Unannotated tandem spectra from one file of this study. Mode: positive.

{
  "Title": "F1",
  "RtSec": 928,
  "mzs": [235.09, 234.86, 275.00, 340.84, 341.13, 190.80, 235.35, 381.09, 191.04, 212.70, 319.30, 191.15, 209.10, 318.95, 380.83, 187.00, 359.04, 380.63, 209.30, 340.44, 208.65, 213.08],
  "intensities": [100, 92, 46, 44, 28, 21, 21, 20, 15, 14, 14, 11, 11, 11, 11, 10, 10, 10, 8, 8, 7, 7]
}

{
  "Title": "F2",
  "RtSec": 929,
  "mzs": [234.70, 275.00, 275.16, 235.21, 340.98, 274.77, 340.67, 297.20, 209.00, 208.84],
  "intensities": [100, 15, 13, 11, 10, 9, 9, 7, 5, 4]
}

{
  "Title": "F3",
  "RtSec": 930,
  "mzs": [234.87, 235.13, 340.79, 275.09, 274.81, 341.01, 190.99, 318.67, 296.80, 380.87, 209.06, 208.91, 236.00, 297.02, 319.00, 190.64, 213.05, 208.74, 314.90, 209.27, 253.10, 276.30],
  "intensities": [100, 87, 48, 36, 35, 34, 17, 17, 16, 14, 13, 12, 12, 11, 11, 8, 8, 7, 7, 6, 6, 6]
}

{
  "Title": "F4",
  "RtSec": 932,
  "mzs": [234.91, 235.16, 234.81, 275.04, 340.89, 340.75, 341.09, 274.77, 340.50, 318.93, 380.91, 213.06, 208.83, 190.80, 213.30, 186.80, 190.99, 209.01, 212.64, 275.70, 296.90, 318.69],
  "intensities": [100, 100, 86, 71, 64, 59, 52, 48, 32, 29, 25, 21, 20, 18, 18, 16, 16, 16, 14, 12, 12, 12]
}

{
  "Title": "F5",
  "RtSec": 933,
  "mzs": [341.03, 234.93, 275.14, 340.69, 274.78, 209.14, 381.02, 380.84, 318.95, 191.10, 296.77],
  "intensities": [100, 29, 23, 16, 11, 8, 8, 6, 6, 4, 4]
}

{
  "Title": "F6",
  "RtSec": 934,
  "mzs": [234.87, 235.08, 275.04, 274.82, 274.64, 341.00, 340.81, 340.64, 190.86, 208.97, 213.20, 381.06, 318.87, 380.67, 296.81, 191.12, 209.16, 340.30, 380.92, 235.70, 191.40, 212.98],
  "intensities": [100, 95, 74, 72, 42, 41, 35, 30, 20, 18, 15, 15, 14, 14, 12, 11, 11, 9, 9, 8, 7, 7]
}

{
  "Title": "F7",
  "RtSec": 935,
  "mzs": [234.96, 275.10, 274.84, 340.81, 190.70, 341.06, 340.65, 209.23, 191.04, 234.55, 381.04, 380.74, 318.94, 208.73, 359.10, 340.45, 213.00, 252.89, 187.00, 276.00, 276.70, 296.84],
  "intensities": [100, 55, 45, 45, 43, 39, 37, 30, 22, 22, 18, 16, 15, 13, 13, 12, 10, 7, 6, 6, 6, 6]
}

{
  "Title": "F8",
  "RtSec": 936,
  "mzs": [234.86, 274.80, 235.13, 380.86, 275.04, 340.99, 340.63, 208.87, 190.87, 209.12, 191.14, 380.61, 208.64, 252.90, 380.44, 190.71, 297.00, 318.94, 213.12, 296.73, 318.57, 358.80],
  "intensities": [100, 63, 62, 58, 48, 37, 27, 20, 16, 15, 12, 10, 9, 9, 9, 8, 8, 8, 7, 7, 7, 7]
}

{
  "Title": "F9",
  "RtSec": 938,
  "mzs": [235.10, 234.83, 275.10, 340.79, 274.64, 274.86, 341.03, 236.00, 190.90, 380.91, 209.16, 208.86, 296.90, 191.10, 213.04, 318.64, 380.60, 208.64, 340.45, 190.67, 296.63, 231.90],
  "intensities": [100, 85, 62, 50, 49, 44, 33, 26, 20, 20, 18, 12, 12, 11, 11, 10, 10, 9, 9, 7, 7, 6]
}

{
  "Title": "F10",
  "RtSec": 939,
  "mzs": [235.00, 234.71, 340.74, 275.06, 341.10, 340.90, 274.77, 191.11, 274.54, 190.74, 209.16, 208.98, 296.86, 380.87, 381.12, 359.00, 340.52, 414.05, 213.25, 318.89, 319.30, 212.93],
  "intensities": [100, 64, 43, 42, 36, 31, 27, 21, 19, 15, 13, 12, 12, 12, 12, 11, 10, 10, 8, 8, 8, 7]
}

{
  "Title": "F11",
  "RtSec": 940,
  "mzs": [235.05, 340.93, 234.81, 274.84, 275.07, 340.61, 234.65, 274.59, 212.50, 380.81, 209.10, 381.03, 190.97, 318.74, 191.30, 296.88, 359.10, 190.63, 190.88, 319.15, 402.76, 187.20],
  "intensities": [100, 84, 69, 53, 51, 45, 33, 31, 27, 24, 22, 20, 16, 16, 15, 13, 13, 11, 11, 11, 9, 7]
}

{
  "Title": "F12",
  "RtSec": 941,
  "mzs": [234.92, 274.81, 274.72, 340.81, 275.10, 341.08, 380.74, 380.89, 340.44, 208.81, 296.90, 358.85, 190.88, 191.20, 209.03, 186.90, 296.70, 381.24, 212.83, 359.06, 186.70, 203.00],
  "intensities": [100, 52, 41, 37, 36, 32, 19, 19, 17, 15, 15, 15, 13, 13, 13, 12, 11, 11, 9, 9, 7, 7]
}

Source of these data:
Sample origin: Homo sapiens
Instrument: ABI Sciex 5500 QTrap
Preparation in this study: Cells washed with PBS, extracted with ice-cold 80% methanol, centrifuged twice at 18,000 g. HILIC (ZIC-HILIC) on ABI Sciex 5500 QTrap, precursor ion scan of m/z 85 fragment.
This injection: dose: 200 nM; time: 24 h; material: breast cancer cells; method: HILIC, ZIC-HILIC, triple-quadrupole precursor ion scan m/z 85; strain: BT-474; medium: RPMI-1640 with 10% dialyzed FBS
Study: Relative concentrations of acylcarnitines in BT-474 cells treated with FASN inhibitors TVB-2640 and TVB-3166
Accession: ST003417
